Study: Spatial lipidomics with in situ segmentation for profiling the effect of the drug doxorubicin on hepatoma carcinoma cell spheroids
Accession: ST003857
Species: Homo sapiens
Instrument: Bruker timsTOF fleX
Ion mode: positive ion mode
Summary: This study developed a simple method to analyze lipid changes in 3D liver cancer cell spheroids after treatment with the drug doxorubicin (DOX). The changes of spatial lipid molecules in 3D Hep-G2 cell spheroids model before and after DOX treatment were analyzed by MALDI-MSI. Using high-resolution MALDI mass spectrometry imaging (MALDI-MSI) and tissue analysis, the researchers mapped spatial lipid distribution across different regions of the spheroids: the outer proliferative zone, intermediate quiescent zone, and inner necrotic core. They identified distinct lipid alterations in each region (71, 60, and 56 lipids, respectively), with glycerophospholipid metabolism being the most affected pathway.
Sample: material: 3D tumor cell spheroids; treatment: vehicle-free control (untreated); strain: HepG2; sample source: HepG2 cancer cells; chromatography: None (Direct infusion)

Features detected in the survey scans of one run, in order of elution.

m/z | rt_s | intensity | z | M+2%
786.591 | 378 | 6.9e3 | 1 | -
758.560 | 378 | 4.6e3 | 1 | -
273.036 | 378 | 1.4e4 | 1 | -
361.968 | 378 | 4.9e3 | 1 | -
732.545 | 378 | 9.4e3 | - | -
786.592 | 378 | 5.5e3 | - | -
728.511 | 379 | 3.6e3 | - | -
706.529 | 379 | 5.5e3 | - | -
261.084 | 379 | 3.5e3 | - | -
782.557 | 379 | 6.9e3 | 1 | -
754.526 | 379 | 5.1e3 | 1 | -
283.066 | 379 | 3.5e3 | - | -
760.576 | 380 | 1.4e4 | - | -
788.606 | 380 | 4.7e3 | 1 | 12
758.560 | 380 | 4.5e3 | - | -
760.576 | 380 | 1.3e4 | - | -
734.559 | 380 | 4.5e3 | - | -
728.511 | 380 | 3.6e3 | - | -
273.036 | 380 | 8.4e3 | 1 | -
782.557 | 381 | 9.5e3 | 1 | -
754.526 | 381 | 5.8e3 | - | -
732.545 | 382 | 9.5e3 | 1 | -
706.529 | 382 | 6.6e3 | - | -
786.591 | 382 | 4.9e3 | 1 | -
758.560 | 382 | 4.6e3 | 1 | -
273.036 | 382 | 1.0e4 | 1 | -
761.579 | 382 | 5.4e3 | - | -
395.111 | 382 | 6.0e3 | - | -
273.036 | 383 | 1.4e4 | 1 | -
283.066 | 383 | 4.3e3 | 1 | -
808.573 | 383 | 4.3e3 | 1 | -
457.014 | 384 | 3.9e3 | - | -
433.234 | 384 | 4.5e3 | 1 | -
361.967 | 384 | 4.2e3 | 1 | 6
283.056 | 384 | 1.4e4 | 1 | -
361.967 | 385 | 4.0e3 | 1 | -
273.036 | 386 | 1.8e4 | 1 | 3
457.013 | 386 | 4.3e3 | - | -
261.084 | 386 | 4.5e3 | 1 | -
283.057 | 386 | 7.1e3 | 1 | -
457.014 | 386 | 6.3e3 | - | -
760.576 | 387 | 1.3e4 | - | -
273.036 | 387 | 1.5e4 | 1 | -
732.545 | 387 | 1.1e4 | 1 | -
786.591 | 387 | 7.8e3 | 1 | -
758.560 | 387 | 5.9e3 | 1 | -
361.967 | 387 | 3.8e3 | - | -
395.111 | 388 | 6.5e3 | 1 | 4
733.548 | 389 | 5.4e3 | - | -
457.014 | 389 | 3.6e3 | - | -
782.557 | 389 | 8.5e3 | - | -
496.716 | 389 | 8.4e3 | - | -
382.821 | 389 | 8.0e3 | - | -
246.806 | 389 | 4.1e3 | - | -
754.527 | 389 | 5.8e3 | 1 | -
760.576 | 389 | 1.4e4 | 1 | -
273.036 | 389 | 1.3e4 | 1 | -
706.530 | 389 | 7.8e3 | - | -
734.559 | 389 | 6.7e3 | 1 | 10
361.968 | 389 | 4.0e3 | 1 | 11
788.606 | 389 | 4.0e3 | - | -
395.111 | 390 | 5.7e3 | - | -
732.545 | 391 | 8.4e3 | - | -
758.560 | 391 | 4.5e3 | - | -
783.561 | 391 | 3.8e3 | - | -
728.511 | 391 | 3.7e3 | 1 | -
786.591 | 391 | 5.8e3 | - | -
273.036 | 391 | 1.4e4 | 1 | 3
361.968 | 391 | 4.2e3 | 1 | -
457.014 | 391 | 6.7e3 | - | -
273.036 | 393 | 1.8e4 | 1 | -
361.968 | 393 | 5.1e3 | 1 | 6
357.973 | 393 | 4.6e3 | 1 | 10
247.085 | 393 | 4.2e3 | 1 | -
433.234 | 393 | 3.5e3 | 1 | -
261.084 | 394 | 4.5e3 | 1 | -
239.103 | 394 | 4.4e3 | 1 | 6
283.057 | 394 | 5.4e3 | - | -
283.064 | 395 | 3.6e3 | - | -
311.240 | 395 | 3.7e3 | 1 | -
760.575 | 395 | 1.7e4 | - | -
732.545 | 395 | 1.3e4 | 1 | -
786.591 | 395 | 9.0e3 | 1 | -
758.560 | 395 | 6.2e3 | 1 | -
361.967 | 395 | 4.1e3 | - | -
728.510 | 396 | 3.6e3 | - | -
273.036 | 397 | 7.5e3 | 1 | -
788.605 | 397 | 4.0e3 | - | -
782.557 | 398 | 8.6e3 | 1 | 28
754.526 | 398 | 5.7e3 | 1 | -
756.541 | 398 | 3.7e3 | - | -
273.036 | 399 | 9.3e3 | 1 | 3
361.967 | 399 | 4.3e3 | 1 | -
706.529 | 399 | 6.5e3 | - | -
761.579 | 399 | 6.2e3 | 1 | 11
734.559 | 399 | 5.2e3 | 1 | 12
247.085 | 400 | 3.5e3 | - | -
808.572 | 400 | 3.5e3 | 1 | -
732.544 | 400 | 8.7e3 | 1 | -
786.590 | 400 | 6.9e3 | 1 | -
758.560 | 400 | 4.5e3 | 1 | -
283.057 | 401 | 5.5e3 | 1 | -
457.013 | 402 | 4.9e3 | - | -
425.121 | 402 | 4.8e3 | 1 | -
261.084 | 402 | 5.7e3 | - | -
527.152 | 402 | 3.5e3 | 1 | 7
501.115 | 402 | 3.5e3 | 1 | -
273.036 | 402 | 1.4e4 | - | -
239.103 | 403 | 4.1e3 | 1 | 5
361.967 | 403 | 3.5e3 | 1 | 9
283.065 | 403 | 3.7e3 | - | -
808.573 | 404 | 3.8e3 | 1 | -
760.575 | 404 | 1.9e4 | 1 | 16
273.036 | 404 | 1.7e4 | 1 | 3
732.544 | 404 | 1.5e4 | 1 | -
706.529 | 404 | 1.1e4 | - | -
786.591 | 404 | 7.8e3 | - | -
758.559 | 404 | 6.7e3 | 1 | -
361.967 | 404 | 4.8e3 | 1 | 7
788.605 | 404 | 4.7e3 | - | -
728.511 | 405 | 5.6e3 | 1 | -
273.036 | 405 | 1.0e4 | 1 | -
782.557 | 405 | 9.9e3 | - | -
395.111 | 405 | 6.8e3 | - | -
756.541 | 405 | 3.8e3 | - | -
311.240 | 405 | 3.6e3 | 1 | -
754.526 | 405 | 6.6e3 | - | -
283.066 | 406 | 3.8e3 | 1 | -
810.588 | 406 | 3.5e3 | - | -
273.036 | 406 | 1.2e4 | 1 | -
361.967 | 406 | 3.6e3 | 1 | 7
783.561 | 407 | 4.1e3 | - | -
457.014 | 407 | 4.6e3 | - | -
283.066 | 407 | 3.7e3 | - | -
706.529 | 408 | 8.8e3 | 1 | 11
734.559 | 408 | 5.7e3 | - | -
787.594 | 408 | 3.5e3 | - | -
361.967 | 409 | 4.5e3 | - | -
283.066 | 409 | 4.2e3 | - | -
457.014 | 410 | 8.7e3 | - | -
366.104 | 411 | 1.4e4 | 1 | -
261.084 | 411 | 3.9e3 | - | -
239.103 | 411 | 4.7e3 | 1 | 5
457.014 | 412 | 3.9e3 | - | -
273.036 | 412 | 1.3e4 | 1 | -
457.014 | 413 | 4.0e3 | - | -
273.036 | 413 | 1.4e4 | 1 | -
733.548 | 413 | 5.3e3 | - | -
361.968 | 413 | 4.2e3 | - | -
732.545 | 413 | 1.1e4 | - | -
706.529 | 413 | 8.1e3 | 1 | 12
728.511 | 413 | 4.4e3 | - | -
756.541 | 414 | 4.4e3 | 1 | -
311.240 | 414 | 4.3e3 | 1 | -
283.066 | 414 | 5.0e3 | 1 | 5
782.557 | 415 | 1.2e4 | 1 | 23
754.526 | 415 | 7.5e3 | 1 | -
761.579 | 415 | 7.1e3 | - | -
808.572 | 415 | 5.2e3 | 1 | -
810.587 | 415 | 4.2e3 | 1 | 22
788.605 | 415 | 4.0e3 | 1 | -
780.541 | 415 | 3.8e3 | 1 | -
395.111 | 415 | 8.5e3 | 1 | -
283.066 | 416 | 3.6e3 | - | -
382.820 | 416 | 1.3e4 | 1 | -
381.813 | 416 | 8.1e3 | - | -
495.708 | 416 | 5.3e3 | - | -
760.575 | 417 | 1.6e4 | 1 | 18
273.036 | 417 | 1.3e4 | 1 | -
732.544 | 417 | 1.2e4 | 1 | -
706.529 | 417 | 9.2e3 | 1 | 11
758.559 | 417 | 6.1e3 | 1 | -
734.559 | 417 | 7.2e3 | 1 | -
361.967 | 417 | 3.8e3 | 1 | -
786.591 | 418 | 5.7e3 | 1 | -
457.013 | 418 | 1.0e4 | - | -
273.036 | 418 | 1.4e4 | - | -
457.014 | 419 | 4.7e3 | - | -
239.103 | 420 | 3.8e3 | 1 | 6
273.035 | 420 | 1.8e4 | 1 | -
361.967 | 420 | 6.1e3 | 1 | 8
283.058 | 420 | 5.0e3 | 1 | -
650.431 | 420 | 3.6e3 | 1 | -
433.233 | 420 | 3.5e3 | 1 | 10
261.084 | 420 | 4.0e3 | - | -
366.104 | 420 | 1.6e4 | 1 | -
273.036 | 421 | 1.7e4 | 1 | 2
754.526 | 423 | 5.7e3 | 1 | -
760.575 | 423 | 1.5e4 | 1 | 17
782.557 | 423 | 1.0e4 | 1 | -
732.544 | 423 | 9.6e3 | 1 | -
706.529 | 423 | 6.8e3 | 1 | 11
734.559 | 423 | 5.4e3 | 1 | -
786.591 | 423 | 5.0e3 | 1 | -
758.559 | 423 | 4.7e3 | 1 | -
788.605 | 423 | 4.1e3 | 1 | -
311.240 | 423 | 3.6e3 | 1 | -
808.572 | 423 | 4.1e3 | 1 | -
728.511 | 423 | 3.8e3 | 1 | -
261.084 | 423 | 4.3e3 | - | -
810.588 | 423 | 4.0e3 | 1 | -
273.036 | 424 | 2.0e4 | 1 | -
311.240 | 424 | 5.3e3 | 1 | -
299.240 | 424 | 4.0e3 | 1 | -
756.541 | 425 | 3.7e3 | - | -
273.036 | 426 | 1.6e4 | 1 | 3
261.084 | 429 | 3.9e3 | - | -
239.103 | 429 | 4.4e3 | 1 | 6
283.057 | 429 | 7.2e3 | 1 | -
361.968 | 429 | 5.6e3 | - | -
433.233 | 429 | 3.9e3 | 1 | 8
361.968 | 430 | 4.5e3 | - | -
283.058 | 430 | 3.5e3 | - | -
786.591 | 430 | 5.6e3 | 1 | -
273.035 | 432 | 1.1e4 | 1 | -
273.036 | 433 | 1.1e4 | 1 | -
395.111 | 433 | 5.4e3 | - | -
283.066 | 433 | 4.1e3 | 1 | 9
782.557 | 434 | 9.5e3 | 1 | 27
728.511 | 434 | 4.3e3 | 1 | 29
760.575 | 434 | 1.3e4 | 1 | 18
732.544 | 434 | 9.8e3 | - | -
706.529 | 434 | 7.5e3 | 1 | 11
734.559 | 434 | 5.5e3 | 1 | -
754.526 | 434 | 5.1e3 | 1 | -
756.541 | 434 | 3.8e3 | 1 | -
361.967 | 434 | 3.5e3 | 1 | -
457.013 | 434 | 1.3e4 | - | -
273.036 | 435 | 1.0e4 | 1 | -
758.560 | 436 | 5.3e3 | 1 | -
733.548 | 436 | 4.9e3 | - | -
395.111 | 436 | 1.8e4 | 1 | -
239.103 | 437 | 4.3e3 | 1 | -
273.036 | 437 | 1.6e4 | 1 | -
283.057 | 437 | 5.7e3 | 1 | -
361.967 | 437 | 4.6e3 | - | -
357.972 | 437 | 3.6e3 | 1 | 15
184.070 | 438 | 9.3e3 | - | -
760.576 | 438 | 3.9e3 | 1 | 12
732.544 | 438 | 3.9e3 | 1 | 20
273.036 | 438 | 1.7e4 | 1 | -
357.973 | 438 | 4.0e3 | 1 | 15
732.545 | 439 | 9.8e3 | - | -
283.057 | 439 | 5.9e3 | 1 | -
361.967 | 439 | 5.5e3 | 1 | 11
758.560 | 439 | 4.3e3 | 1 | -
786.591 | 439 | 7.5e3 | 1 | -
808.572 | 439 | 3.9e3 | 1 | -
273.036 | 439 | 1.9e4 | - | -
273.036 | 441 | 1.0e4 | - | -
283.066 | 441 | 3.9e3 | - | -
273.036 | 442 | 1.2e4 | 1 | -
261.084 | 442 | 4.1e3 | - | -
283.066 | 442 | 3.8e3 | 1 | -
760.575 | 443 | 1.3e4 | 1 | -
782.557 | 443 | 1.1e4 | 1 | -
706.529 | 443 | 7.6e3 | 1 | 11
754.526 | 443 | 6.6e3 | 1 | -
734.559 | 443 | 6.3e3 | 1 | 11
756.541 | 443 | 5.8e3 | 1 | -
728.511 | 443 | 5.6e3 | 1 | 21
733.548 | 443 | 3.9e3 | - | -
810.588 | 443 | 3.8e3 | - | -
788.605 | 443 | 3.5e3 | - | -
780.542 | 443 | 3.5e3 | 1 | -
273.036 | 444 | 1.2e4 | 1 | -
732.544 | 444 | 9.3e3 | - | -
761.579 | 444 | 6.0e3 | - | -
361.967 | 444 | 3.5e3 | - | -
786.591 | 445 | 4.6e3 | 1 | -
758.560 | 445 | 4.2e3 | 1 | -
733.548 | 445 | 3.7e3 | - | -
395.111 | 445 | 1.1e4 | - | -
273.035 | 445 | 9.0e3 | - | -
283.057 | 445 | 4.1e3 | 1 | -
273.036 | 446 | 1.4e4 | 1 | -
239.103 | 446 | 4.6e3 | 1 | -
283.057 | 446 | 4.5e3 | - | -
361.967 | 446 | 3.9e3 | 1 | -
184.070 | 446 | 7.8e3 | 1 | 3
732.545 | 447 | 3.7e3 | 1 | 26
760.575 | 447 | 3.6e3 | 1 | 14
395.111 | 447 | 1.1e4 | 1 | -
457.014 | 448 | 7.4e3 | - | -
273.036 | 448 | 1.1e4 | 1 | -
732.545 | 448 | 1.3e4 | 1 | -
786.591 | 448 | 5.8e3 | - | -
706.529 | 450 | 8.2e3 | - | -
782.557 | 450 | 1.1e4 | 1 | -
734.559 | 450 | 6.9e3 | - | -
788.605 | 450 | 4.8e3 | 1 | 12
810.588 | 450 | 3.6e3 | 1 | 26
760.575 | 451 | 1.8e4 | 1 | 18
273.036 | 451 | 1.3e4 | 1 | -
758.559 | 451 | 5.4e3 | - | -
808.572 | 451 | 3.8e3 | 1 | -
361.967 | 451 | 3.7e3 | - | -
273.036 | 451 | 1.5e4 | 1 | -
754.526 | 452 | 6.2e3 | - | -
728.511 | 452 | 5.3e3 | 1 | -
756.541 | 452 | 4.8e3 | 1 | -
311.240 | 452 | 4.7e3 | 1 | -
261.084 | 452 | 4.6e3 | - | -
283.066 | 452 | 4.4e3 | - | -
361.967 | 452 | 3.7e3 | - | -
760.575 | 452 | 1.3e4 | - | -
732.544 | 452 | 9.4e3 | - | -
782.557 | 452 | 8.2e3 | 1 | 22
706.529 | 452 | 7.2e3 | 1 | -
734.559 | 452 | 5.0e3 | 1 | -
758.559 | 452 | 4.2e3 | - | -
754.526 | 453 | 4.4e3 | - | -
457.014 | 453 | 3.7e3 | - | -
786.591 | 453 | 5.2e3 | 1 | -
761.579 | 453 | 6.3e3 | - | -
733.548 | 453 | 4.7e3 | - | -
361.967 | 453 | 4.3e3 | - | -
395.111 | 453 | 1.2e4 | - | -
283.066 | 453 | 5.0e3 | - | -
261.084 | 453 | 4.3e3 | - | -
273.036 | 453 | 1.3e4 | - | -
395.111 | 454 | 1.9e4 | 1 | 3
184.070 | 454 | 1.0e4 | - | -
395.111 | 455 | 1.6e4 | 1 | 3
261.084 | 455 | 3.9e3 | 1 | -
239.102 | 455 | 3.8e3 | - | -
273.035 | 455 | 7.2e3 | - | -
184.070 | 455 | 1.1e4 | - | -
732.545 | 455 | 4.6e3 | 1 | 27
760.575 | 455 | 4.5e3 | 1 | -
457.014 | 456 | 5.9e3 | - | -
273.036 | 456 | 1.4e4 | 1 | -
786.590 | 456 | 5.8e3 | - | -
361.967 | 457 | 3.5e3 | - | -
273.036 | 457 | 1.4e4 | 1 | -
733.548 | 457 | 4.0e3 | - | -
782.557 | 458 | 9.1e3 | - | -
754.526 | 458 | 5.7e3 | 1 | -
788.605 | 458 | 3.7e3 | - | -
395.111 | 459 | 3.6e3 | - | -
782.557 | 460 | 1.1e4 | - | -
810.587 | 460 | 3.6e3 | 1 | 26
760.575 | 460 | 1.5e4 | 1 | 19
273.035 | 460 | 1.3e4 | 1 | -
788.605 | 460 | 4.4e3 | 1 | 15
361.967 | 460 | 4.2e3 | - | -
734.559 | 460 | 6.8e3 | - | -
261.084 | 460 | 3.8e3 | - | -
783.560 | 460 | 5.1e3 | - | -
756.541 | 460 | 4.1e3 | - | -
728.511 | 461 | 4.3e3 | - | -
361.967 | 461 | 4.7e3 | 1 | -
357.973 | 461 | 3.7e3 | 1 | 13
273.036 | 461 | 1.3e4 | 1 | 3
706.529 | 461 | 6.6e3 | - | -
808.573 | 462 | 3.7e3 | 1 | -
395.111 | 462 | 8.5e3 | - | -
732.544 | 462 | 1.2e4 | 1 | -
786.590 | 462 | 6.2e3 | 1 | -
758.559 | 462 | 5.1e3 | 1 | -
433.233 | 462 | 3.9e3 | 1 | -
184.070 | 463 | 1.9e4 | - | -
361.967 | 463 | 3.8e3 | - | -
261.084 | 463 | 3.6e3 | - | -
283.066 | 463 | 3.9e3 | - | -
395.111 | 464 | 1.3e4 | - | -
367.105 | 464 | 3.6e3 | - | -
261.084 | 464 | 3.5e3 | - | -
283.065 | 465 | 4.1e3 | - | -
361.967 | 465 | 5.4e3 | 1 | -
357.973 | 465 | 3.5e3 | 1 | 16
333.015 | 465 | 3.6e3 | 1 | -
786.591 | 465 | 5.7e3 | 1 | -
808.573 | 465 | 3.6e3 | 1 | -
273.036 | 466 | 1.1e4 | 1 | -
760.575 | 466 | 1.3e4 | 1 | -
732.545 | 466 | 1.0e4 | 1 | -
758.560 | 466 | 4.2e3 | 1 | -
788.606 | 467 | 3.7e3 | 1 | -
273.036 | 467 | 1.4e4 | 1 | -
283.066 | 467 | 3.5e3 | - | -
754.526 | 468 | 5.8e3 | 1 | -
782.557 | 468 | 9.7e3 | 1 | 26
810.588 | 468 | 3.7e3 | 1 | -
756.541 | 469 | 4.1e3 | - | -
283.066 | 470 | 4.8e3 | - | -
198.995 | 470 | 3.7e3 | - | -
706.529 | 470 | 9.3e3 | - | -
734.559 | 470 | 7.1e3 | 1 | 10
361.967 | 470 | 3.9e3 | - | -
728.511 | 470 | 4.8e3 | - | -
707.533 | 470 | 3.7e3 | 1 | -
395.111 | 470 | 7.4e3 | - | -
273.036 | 471 | 1.5e4 | - | -
361.967 | 471 | 4.4e3 | 1 | -
760.575 | 471 | 1.4e4 | 1 | 13
732.544 | 471 | 1.1e4 | 1 | -
782.558 | 471 | 8.4e3 | 1 | 25
786.590 | 471 | 5.7e3 | 1 | -
758.559 | 471 | 5.2e3 | 1 | -
